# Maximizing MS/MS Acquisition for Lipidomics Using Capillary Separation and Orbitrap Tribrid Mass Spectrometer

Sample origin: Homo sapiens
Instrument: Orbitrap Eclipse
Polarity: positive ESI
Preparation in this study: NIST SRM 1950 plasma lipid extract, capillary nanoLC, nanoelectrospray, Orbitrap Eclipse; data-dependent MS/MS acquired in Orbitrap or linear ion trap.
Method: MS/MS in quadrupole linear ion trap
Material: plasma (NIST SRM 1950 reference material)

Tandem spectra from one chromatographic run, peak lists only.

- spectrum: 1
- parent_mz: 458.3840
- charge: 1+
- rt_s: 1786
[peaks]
71.021	11
73.978	10
88.105	10
109.050	25
121.009	14
122.989	12
127.087	100
139.124	13
153.021	15
181.211	42
199.070	21
203.255	48
308.319	88
402.199	11
//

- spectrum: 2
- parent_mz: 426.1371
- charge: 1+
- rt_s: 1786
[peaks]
70.930	37
85.002	14
85.987	13
101.048	65
111.031	13
228.882	99
247.107	16
270.914	37
271.250	37
326.246	20
349.147	43
355.937	100
383.741	25
384.901	15
//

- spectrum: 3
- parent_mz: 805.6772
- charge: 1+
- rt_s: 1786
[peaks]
86.118	19
146.941	21
184.055	100
185.088	10
495.358	5
551.186	4
552.270	8
600.518	11
608.491	5
621.464	10
622.575	83
664.472	5
746.511	32
805.674	26
//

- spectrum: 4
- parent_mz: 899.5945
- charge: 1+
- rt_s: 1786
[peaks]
86.092	24
146.912	26
184.058	34
266.972	13
283.945	66
284.270	25
325.080	9
598.536	26
616.660	14
694.697	10
716.563	72
786.515	10
839.644	9
840.633	100
//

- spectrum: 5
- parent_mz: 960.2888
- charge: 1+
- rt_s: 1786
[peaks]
97.107	2
104.125	5
118.036	2
184.205	2
259.203	5
315.285	100
315.805	5
657.447	3
709.127	2
719.414	3
//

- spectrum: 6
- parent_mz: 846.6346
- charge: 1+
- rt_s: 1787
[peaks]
71.086	4
85.017	5
146.978	19
184.119	17
641.681	16
663.225	3
663.626	52
787.137	2
787.657	100
//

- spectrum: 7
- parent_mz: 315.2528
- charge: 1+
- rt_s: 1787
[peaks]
54.939	27
56.954	35
71.010	33
81.021	29
91.030	34
92.057	23
93.056	16
97.112	29
121.021	52
139.068	100
148.986	40
185.064	27
203.070	92
226.168	14
//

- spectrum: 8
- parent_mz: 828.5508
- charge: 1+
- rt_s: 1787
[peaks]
86.096	5
184.026	100
185.068	14
186.057	12
623.498	3
645.488	22
769.572	6
//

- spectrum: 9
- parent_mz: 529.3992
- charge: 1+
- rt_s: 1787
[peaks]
56.986	3
59.900	4
104.126	73
123.042	3
184.065	100
185.050	34
202.118	3
283.315	55
347.052	3
369.235	15
389.259	3
470.326	3
474.479	3
512.222	12
//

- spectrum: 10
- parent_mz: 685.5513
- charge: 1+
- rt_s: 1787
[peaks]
73.039	5
95.005	5
123.142	3
183.997	18
225.984	4
239.108	4
284.326	5
299.366	4
359.153	9
360.205	3
428.912	7
430.266	3
570.583	100
571.324	4
//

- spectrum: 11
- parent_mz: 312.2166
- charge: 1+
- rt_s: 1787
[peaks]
57.006	59
71.006	14
72.924	15
91.051	19
149.088	14
165.097	23
221.015	45
222.090	100
225.106	24
226.071	26
239.167	50
240.077	88
249.164	39
267.219	35
//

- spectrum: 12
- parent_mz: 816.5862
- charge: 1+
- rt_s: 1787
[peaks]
86.027	5
125.002	3
184.034	100
185.060	21
186.085	8
633.479	5
757.576	11
//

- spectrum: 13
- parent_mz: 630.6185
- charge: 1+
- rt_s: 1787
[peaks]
81.050	2
252.319	9
264.275	100
282.348	15
612.591	6
630.627	26
//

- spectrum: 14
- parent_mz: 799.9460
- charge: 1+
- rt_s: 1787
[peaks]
86.881	35
104.879	8
106.075	2
127.101	3
183.964	100
262.233	3
598.640	2
781.778	3
//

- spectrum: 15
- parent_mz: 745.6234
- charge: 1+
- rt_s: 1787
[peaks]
184.108	100
184.991	11
604.626	11
621.458	3
//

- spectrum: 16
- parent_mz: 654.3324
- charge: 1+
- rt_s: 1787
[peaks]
80.996	9
316.206	10
337.031	10
385.783	12
486.213	10
525.194	27
542.276	62
542.816	13
580.923	9
581.318	100
598.450	59
598.955	17
637.279	58
637.920	10
//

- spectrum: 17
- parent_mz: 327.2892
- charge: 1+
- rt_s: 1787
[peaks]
56.981	23
85.069	6
95.091	14
99.009	100
137.052	8
151.949	8
153.093	20
174.964	16
215.109	6
228.076	7
229.163	8
233.084	39
251.041	19
309.027	7
//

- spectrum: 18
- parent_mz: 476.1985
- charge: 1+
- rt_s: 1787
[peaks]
88.037	15
123.145	17
142.050	100
167.096	20
167.957	14
221.184	14
226.022	24
239.982	24
241.061	15
284.151	16
298.032	16
300.972	16
355.972	15
371.903	14
//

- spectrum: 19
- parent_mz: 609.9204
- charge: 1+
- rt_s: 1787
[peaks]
73.071	23
239.122	16
264.260	14
284.881	15
298.993	25
299.993	15
337.251	16
346.044	13
355.134	70
356.070	100
356.689	14
510.901	20
514.726	18
575.432	23
//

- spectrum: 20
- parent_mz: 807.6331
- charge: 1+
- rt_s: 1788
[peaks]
86.085	6
125.066	2
146.979	3
184.096	100
185.045	15
624.607	17
748.575	10
//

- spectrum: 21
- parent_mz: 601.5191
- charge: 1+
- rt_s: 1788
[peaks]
66.992	54
68.968	35
85.063	18
92.995	39
95.063	100
97.048	35
109.112	50
119.059	23
121.051	45
135.037	29
137.117	20
247.133	16
263.202	34
265.166	28
//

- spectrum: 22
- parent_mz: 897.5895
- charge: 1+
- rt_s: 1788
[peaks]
104.093	18
125.051	15
147.002	20
183.983	100
283.998	26
306.174	11
307.849	12
632.462	17
656.366	18
714.616	46
802.491	16
838.666	60
879.386	17
879.775	36
//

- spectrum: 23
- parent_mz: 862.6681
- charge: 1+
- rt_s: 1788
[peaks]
86.063	10
124.892	3
146.921	2
162.888	7
184.080	100
184.958	3
264.276	8
502.445	3
679.463	10
679.820	3
803.606	28
//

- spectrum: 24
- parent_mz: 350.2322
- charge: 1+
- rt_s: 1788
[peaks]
56.926	39
99.054	38
109.019	21
133.040	42
147.067	33
148.923	21
150.944	21
161.170	29
164.027	28
171.091	89
206.084	44
209.216	22
252.137	47
294.083	100
//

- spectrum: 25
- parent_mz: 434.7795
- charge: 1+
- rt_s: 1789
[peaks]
81.079	4
84.079	4
99.045	100
102.033	19
184.006	10
202.048	33
210.957	40
212.860	7
284.025	4
284.897	5
322.871	7
334.724	18
367.127	4
384.957	4
//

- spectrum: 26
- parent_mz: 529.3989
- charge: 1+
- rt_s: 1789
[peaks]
85.086	36
86.093	10
100.072	10
104.089	64
124.905	7
133.145	9
184.118	100
228.074	8
437.238	7
457.548	9
465.451	6
472.270	14
510.426	16
511.411	14
//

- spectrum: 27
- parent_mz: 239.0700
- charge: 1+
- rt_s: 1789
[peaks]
56.962	46
73.022	41
81.016	18
83.066	16
89.010	33
91.040	51
94.994	27
104.981	43
109.149	27
123.111	33
133.040	22
163.109	18
193.029	14
221.068	100
//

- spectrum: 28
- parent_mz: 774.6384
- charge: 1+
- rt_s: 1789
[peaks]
86.103	5
146.976	2
183.776	2
184.150	100
185.041	28
186.022	10
593.492	3
717.525	2
//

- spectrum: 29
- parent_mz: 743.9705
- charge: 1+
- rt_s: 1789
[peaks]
184.067	100
185.209	14
412.779	26
427.838	19
454.729	23
469.377	13
469.732	12
470.398	26
496.889	27
511.867	59
525.833	21
538.808	55
620.947	19
708.642	20
//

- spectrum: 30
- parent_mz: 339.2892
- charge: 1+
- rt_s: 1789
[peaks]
54.959	36
56.942	98
67.034	36
69.029	100
81.024	46
82.999	90
95.092	67
97.055	81
109.073	30
121.057	44
135.083	39
149.098	35
283.115	33
322.391	34
//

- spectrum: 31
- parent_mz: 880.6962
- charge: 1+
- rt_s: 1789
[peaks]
86.082	4
104.137	3
184.072	100
185.002	37
186.071	31
187.105	5
306.049	5
603.575	7
//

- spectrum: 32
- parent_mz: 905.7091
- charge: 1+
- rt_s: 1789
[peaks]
86.029	6
125.051	3
183.987	100
185.087	26
186.106	13
187.237	2
627.504	2
628.561	4
//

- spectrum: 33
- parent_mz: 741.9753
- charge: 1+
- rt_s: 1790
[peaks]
184.047	100
184.998	44
185.939	11
382.689	10
452.866	27
455.432	10
468.033	10
494.861	10
508.896	9
509.826	28
517.774	11
536.878	46
601.572	10
618.832	27
//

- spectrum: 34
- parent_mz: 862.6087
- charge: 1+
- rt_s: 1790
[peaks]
86.100	15
146.975	4
162.964	10
184.027	100
264.284	11
326.002	2
502.551	2
504.417	2
520.576	5
657.661	2
679.650	19
803.592	31
//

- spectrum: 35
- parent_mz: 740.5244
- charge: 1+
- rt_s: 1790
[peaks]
86.023	5
94.993	3
184.124	100
185.048	34
186.028	13
313.220	8
599.600	17
681.530	6
//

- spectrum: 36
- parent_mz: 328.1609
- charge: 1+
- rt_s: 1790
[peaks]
56.947	10
73.000	11
91.120	6
95.070	6
98.937	19
153.088	5
221.087	93
225.098	38
227.140	6
233.120	5
234.054	7
239.084	100
250.906	6
251.914	6
//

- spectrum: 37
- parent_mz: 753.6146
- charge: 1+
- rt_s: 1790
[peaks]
88.078	6
133.157	4
146.994	19
184.002	100
184.990	18
186.054	12
362.244	6
439.416	3
568.575	15
605.609	8
609.429	4
627.565	29
692.457	11
751.602	24
//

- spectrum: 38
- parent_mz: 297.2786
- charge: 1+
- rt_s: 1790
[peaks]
54.934	44
57.004	45
69.041	24
73.005	18
80.937	20
82.985	19
91.022	14
95.086	13
97.062	21
225.058	33
225.956	15
227.025	100
281.046	22
282.892	20
//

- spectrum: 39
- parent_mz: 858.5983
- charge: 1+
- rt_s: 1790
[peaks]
86.108	19
104.138	5
109.019	6
147.016	19
184.033	100
268.069	11
283.864	9
512.228	5
575.489	6
576.373	6
653.671	14
675.559	89
799.566	37
840.867	6
//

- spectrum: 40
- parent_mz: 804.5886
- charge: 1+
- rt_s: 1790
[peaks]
146.968	18
184.102	82
185.079	13
186.051	6
313.387	5
385.381	4
489.249	3
495.257	7
551.434	11
599.624	9
607.420	7
621.504	100
663.518	5
745.546	32
//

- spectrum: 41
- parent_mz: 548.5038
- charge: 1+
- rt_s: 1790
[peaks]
71.045	12
82.994	7
95.029	10
106.998	100
108.087	28
111.045	9
123.089	8
149.043	86
149.995	37
162.996	7
166.981	38
168.058	9
264.220	15
420.340	31
//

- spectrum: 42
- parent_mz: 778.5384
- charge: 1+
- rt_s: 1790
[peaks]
81.041	5
86.025	10
92.994	5
142.155	8
146.976	14
184.080	100
184.990	40
186.073	33
186.918	5
387.374	37
389.156	6
573.744	9
595.495	18
719.620	20
//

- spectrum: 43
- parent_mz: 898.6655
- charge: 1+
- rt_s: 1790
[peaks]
81.030	5
83.058	4
86.112	15
95.101	7
97.084	3
109.061	4
146.985	20
693.658	15
715.691	74
839.690	100
//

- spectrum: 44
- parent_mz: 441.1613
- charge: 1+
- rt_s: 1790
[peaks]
56.966	6
71.086	7
95.124	5
97.124	5
99.099	100
152.921	8
159.034	14
181.040	10
265.200	9
315.208	8
329.093	10
352.126	42
381.414	12
385.095	15
//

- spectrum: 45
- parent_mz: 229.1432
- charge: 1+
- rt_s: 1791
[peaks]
55.004	48
56.984	25
67.053	16
68.976	49
70.939	15
83.073	33
88.050	27
95.059	21
100.137	100
108.056	40
109.126	19
114.076	35
115.056	25
150.982	24
//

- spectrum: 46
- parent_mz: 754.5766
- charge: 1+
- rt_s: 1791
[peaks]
86.083	3
184.090	100
185.045	30
185.994	13
570.548	11
//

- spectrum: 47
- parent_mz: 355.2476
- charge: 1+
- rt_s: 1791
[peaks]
56.957	19
72.967	63
90.994	58
95.032	6
109.114	5
111.036	5
137.016	5
149.109	8
249.106	17
266.979	8
267.336	6
268.803	8
277.101	8
285.052	100
//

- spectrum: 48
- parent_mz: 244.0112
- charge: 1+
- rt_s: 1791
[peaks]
54.905	100
56.984	7
68.932	8
71.044	7
73.023	31
97.082	6
111.945	14
113.966	7
141.042	11
159.944	27
170.055	8
188.077	11
215.939	10
226.202	19
//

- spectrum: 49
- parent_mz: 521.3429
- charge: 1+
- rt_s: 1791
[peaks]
86.084	10
102.099	14
104.116	61
105.141	10
111.068	4
123.123	5
184.004	100
184.973	31
223.099	5
225.260	4
264.316	7
298.870	4
465.152	8
503.363	18
//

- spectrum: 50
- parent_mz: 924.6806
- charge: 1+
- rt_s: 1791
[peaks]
85.008	3
86.099	12
95.104	16
104.028	5
109.066	6
121.052	3
123.075	4
135.103	3
146.946	28
184.075	4
719.643	23
741.651	83
865.677	100
924.685	34
//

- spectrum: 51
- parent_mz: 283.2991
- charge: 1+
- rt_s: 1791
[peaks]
56.946	2
88.059	40
142.045	100
//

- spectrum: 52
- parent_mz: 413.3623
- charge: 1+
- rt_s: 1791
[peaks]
56.908	64
71.008	63
85.089	56
86.958	29
97.098	26
101.018	39
111.011	64
123.106	37
128.931	39
171.038	32
189.027	65
301.075	100
357.773	55
395.206	41
//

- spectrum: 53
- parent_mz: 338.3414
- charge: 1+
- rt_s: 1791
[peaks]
57.052	100
68.894	48
83.064	70
84.112	30
85.105	38
95.131	31
97.034	44
110.065	32
121.030	33
213.102	38
249.196	33
276.902	37
283.124	39
284.196	37
//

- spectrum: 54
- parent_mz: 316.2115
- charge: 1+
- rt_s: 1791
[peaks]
54.975	41
56.923	75
71.043	36
102.106	53
121.092	36
122.113	34
123.120	37
139.057	69
139.982	94
150.037	31
203.108	48
204.063	60
216.192	100
227.140	31
//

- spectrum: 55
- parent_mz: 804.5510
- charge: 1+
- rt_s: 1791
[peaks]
86.023	15
142.140	4
146.907	18
184.010	71
185.056	10
186.043	4
489.214	4
495.295	26
551.398	29
599.539	9
607.468	29
621.536	100
663.526	13
745.504	38
//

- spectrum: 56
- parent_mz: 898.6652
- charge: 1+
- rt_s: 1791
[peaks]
80.990	7
83.115	4
86.096	19
87.117	3
95.067	6
109.031	3
146.982	17
183.995	67
695.658	17
715.561	4
716.637	16
717.674	69
840.749	10
841.669	100
//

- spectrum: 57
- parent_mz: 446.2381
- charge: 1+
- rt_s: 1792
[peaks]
73.028	29
91.047	26
99.034	96
149.031	17
167.080	12
185.127	14
185.978	9
203.118	39
204.146	32
205.131	18
225.018	10
342.112	24
359.066	42
359.932	100
//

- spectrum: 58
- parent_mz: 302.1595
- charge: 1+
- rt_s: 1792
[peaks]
54.963	10
56.924	7
68.959	4
81.053	5
84.975	6
99.070	100
102.108	14
105.002	5
109.006	4
123.092	4
141.059	8
162.033	4
162.903	7
213.114	15
//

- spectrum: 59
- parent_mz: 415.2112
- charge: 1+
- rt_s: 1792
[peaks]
70.957	4
73.002	3
85.051	4
91.055	5
92.097	4
110.994	5
119.040	100
120.074	64
129.036	7
135.102	3
151.091	7
344.998	4
345.870	6
346.243	3
//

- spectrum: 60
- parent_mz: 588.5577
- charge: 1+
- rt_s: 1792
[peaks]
81.080	12
83.053	8
95.002	21
135.022	7
225.241	14
243.185	8
253.989	10
272.151	15
283.093	8
299.244	94
346.361	100
440.792	7
569.552	7
570.536	62
//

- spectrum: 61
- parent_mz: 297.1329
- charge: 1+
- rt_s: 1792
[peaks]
54.965	25
56.916	40
69.049	28
70.970	22
73.016	24
81.089	35
90.971	52
93.028	19
111.132	17
225.044	62
225.922	19
227.019	100
229.047	22
283.016	28
//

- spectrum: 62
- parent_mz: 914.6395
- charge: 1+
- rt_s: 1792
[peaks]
147.081	5
162.934	29
184.150	13
296.683	4
507.300	8
527.252	8
529.456	4
649.834	5
731.517	33
731.836	10
787.650	5
819.602	5
846.654	5
855.615	100
//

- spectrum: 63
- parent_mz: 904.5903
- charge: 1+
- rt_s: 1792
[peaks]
86.012	6
124.966	4
184.060	100
185.076	32
186.117	12
628.656	8
//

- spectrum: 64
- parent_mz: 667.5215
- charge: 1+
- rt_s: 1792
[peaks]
96.957	3
339.373	5
340.301	4
366.397	4
500.330	7
555.305	12
555.611	5
556.456	100
570.591	9
611.570	10
612.474	71
612.949	14
613.473	4
650.739	5
//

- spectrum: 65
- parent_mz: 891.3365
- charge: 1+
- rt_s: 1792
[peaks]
146.814	4
184.107	100
185.032	9
314.345	54
581.471	5
601.805	3
623.613	5
710.535	3
747.512	4
774.563	5
806.728	4
845.607	3
874.248	11
874.673	3
//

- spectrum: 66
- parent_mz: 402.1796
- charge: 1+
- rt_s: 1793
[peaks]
99.048	87
149.047	18
167.050	18
171.069	25
221.098	37
222.097	53
225.006	79
226.059	100
239.088	33
240.165	60
295.055	25
296.066	63
300.074	40
314.074	22
//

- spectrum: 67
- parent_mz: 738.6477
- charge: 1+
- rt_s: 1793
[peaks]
86.121	5
146.909	4
184.058	100
185.140	29
185.881	4
186.218	5
313.329	6
599.523	12
681.454	4
//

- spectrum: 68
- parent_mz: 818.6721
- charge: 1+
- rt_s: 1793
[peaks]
85.998	7
147.019	5
184.074	100
184.862	10
264.294	4
282.211	7
283.145	5
300.299	4
342.140	6
621.611	8
636.520	17
638.688	7
639.742	34
760.560	18
//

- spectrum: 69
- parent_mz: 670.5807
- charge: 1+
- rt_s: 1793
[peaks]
75.973	2
184.029	2
264.177	3
348.122	5
366.432	100
397.296	2
523.471	2
551.617	4
557.462	2
558.409	5
//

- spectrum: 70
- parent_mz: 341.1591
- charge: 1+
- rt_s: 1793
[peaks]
57.056	14
68.954	4
71.022	8
73.102	100
75.028	7
81.049	9
83.092	6
91.075	92
95.062	10
97.068	3
98.967	64
285.073	4
299.183	5
324.961	33
//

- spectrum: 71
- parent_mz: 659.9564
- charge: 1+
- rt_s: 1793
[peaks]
353.708	11
381.691	18
396.961	13
409.845	41
424.707	21
451.723	47
466.791	54
493.953	56
508.826	100
511.800	16
523.009	17
535.844	77
575.735	10
617.852	54
//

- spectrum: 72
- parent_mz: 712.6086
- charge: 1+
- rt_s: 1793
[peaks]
95.093	21
109.044	5
123.104	6
313.034	5
423.859	10
425.327	11
439.399	59
452.919	5
453.319	58
537.478	45
551.568	5
571.506	100
610.627	13
641.506	6
//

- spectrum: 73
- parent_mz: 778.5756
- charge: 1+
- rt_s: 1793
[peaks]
81.058	6
86.061	13
95.015	5
142.093	7
147.007	13
184.052	100
185.133	11
185.999	9
387.336	36
389.230	5
595.561	44
637.538	5
719.259	8
719.604	9
//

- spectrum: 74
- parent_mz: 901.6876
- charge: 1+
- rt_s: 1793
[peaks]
86.093	11
146.916	5
184.090	100
185.062	19
619.415	3
672.480	3
695.637	3
696.654	5
716.636	6
717.665	8
718.111	3
718.666	19
841.713	3
842.633	48
//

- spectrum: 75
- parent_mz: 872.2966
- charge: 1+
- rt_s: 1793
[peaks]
86.109	13
97.122	7
146.934	15
184.009	34
268.030	10
494.891	8
522.500	5
590.247	5
667.642	17
689.651	62
813.310	6
813.640	100
814.252	5
828.354	5
//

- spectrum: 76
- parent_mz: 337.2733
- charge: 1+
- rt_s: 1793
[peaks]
56.998	45
66.948	36
69.030	65
81.058	66
83.031	53
87.104	47
95.076	100
97.105	40
109.143	60
121.044	36
123.141	37
149.135	30
221.067	52
277.310	46
//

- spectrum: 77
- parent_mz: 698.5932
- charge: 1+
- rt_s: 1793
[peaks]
95.087	21
149.141	30
166.978	32
221.235	32
222.009	25
225.031	70
226.021	29
239.015	70
240.022	53
299.014	46
300.070	31
425.358	54
426.412	80
552.535	100
//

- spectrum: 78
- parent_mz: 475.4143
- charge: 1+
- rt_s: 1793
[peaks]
56.916	11
85.060	5
107.094	100
149.054	54
163.078	13
167.027	9
205.157	7
250.945	6
306.947	6
307.293	12
332.060	3
363.198	43
416.433	3
419.253	6
//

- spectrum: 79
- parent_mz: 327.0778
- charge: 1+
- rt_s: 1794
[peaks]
56.961	7
72.995	6
84.984	4
91.110	6
98.998	23
111.069	4
152.963	7
221.108	67
225.015	33
227.175	8
239.061	100
250.961	5
252.004	8
285.919	4
//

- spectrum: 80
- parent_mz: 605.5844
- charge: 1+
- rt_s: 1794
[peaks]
71.072	3
81.081	4
83.067	3
85.074	3
95.093	6
97.064	3
109.021	3
225.218	5
272.270	4
298.953	4
299.340	90
345.976	3
346.393	100
570.581	80
//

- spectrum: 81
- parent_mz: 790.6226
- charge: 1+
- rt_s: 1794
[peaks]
86.073	5
184.094	100
185.052	23
186.027	11
607.550	2
731.527	3
//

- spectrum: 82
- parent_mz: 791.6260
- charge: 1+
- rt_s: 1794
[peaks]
86.070	6
104.122	2
124.978	3
184.019	100
185.059	32
186.071	16
187.170	3
314.325	63
492.316	3
494.409	2
608.527	3
732.515	8
774.418	12
791.615	14
//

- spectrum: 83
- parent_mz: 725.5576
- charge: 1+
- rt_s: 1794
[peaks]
70.953	2
86.080	12
123.158	2
146.981	8
184.010	3
361.175	3
542.515	100
666.495	66
689.678	2
//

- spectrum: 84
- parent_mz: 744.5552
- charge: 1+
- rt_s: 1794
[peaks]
86.038	3
184.133	100
185.057	15
604.562	11
621.570	7
//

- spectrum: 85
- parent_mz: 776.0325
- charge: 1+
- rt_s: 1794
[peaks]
184.041	100
185.114	35
186.051	17
428.747	16
470.921	22
485.946	28
486.808	16
512.070	16
513.071	35
516.860	35
544.903	31
580.930	36
607.909	26
717.896	26
//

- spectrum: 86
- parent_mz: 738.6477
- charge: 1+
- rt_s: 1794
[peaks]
95.070	18
184.094	100
184.987	17
186.095	16
439.370	12
509.763	15
536.970	15
600.552	37
619.010	19
682.530	12
687.670	28
695.607	25
705.632	47
723.733	76
//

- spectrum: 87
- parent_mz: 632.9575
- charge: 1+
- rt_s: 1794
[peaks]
262.176	6
264.264	100
282.252	16
355.018	5
382.450	6
382.914	11
397.895	6
424.799	19
466.866	22
481.787	11
508.865	14
523.795	5
550.889	25
614.565	7
//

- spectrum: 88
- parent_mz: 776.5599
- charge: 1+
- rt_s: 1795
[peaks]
146.982	9
184.117	100
185.019	27
186.082	9
315.218	4
316.338	3
385.284	2
571.537	5
592.607	3
593.489	17
717.546	10
//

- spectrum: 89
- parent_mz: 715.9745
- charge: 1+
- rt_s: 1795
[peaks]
355.818	26
382.915	15
383.795	66
424.894	39
426.066	43
440.936	33
467.875	97
482.805	38
509.980	100
513.806	49
541.826	59
562.951	35
577.945	22
605.018	42
//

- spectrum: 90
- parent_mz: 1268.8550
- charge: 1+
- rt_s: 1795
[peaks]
146.867	7
264.201	100
265.244	83
266.260	23
274.075	7
283.206	12
603.649	8
614.593	9
615.579	20
633.676	15
634.044	9
634.668	13
635.752	12
691.358	13
//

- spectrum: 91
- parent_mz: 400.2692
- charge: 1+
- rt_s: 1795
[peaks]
56.892	81
71.101	27
85.073	30
88.083	53
101.087	25
110.978	30
199.047	23
200.167	19
239.053	32
249.093	71
267.152	100
277.161	71
295.331	28
400.273	72
//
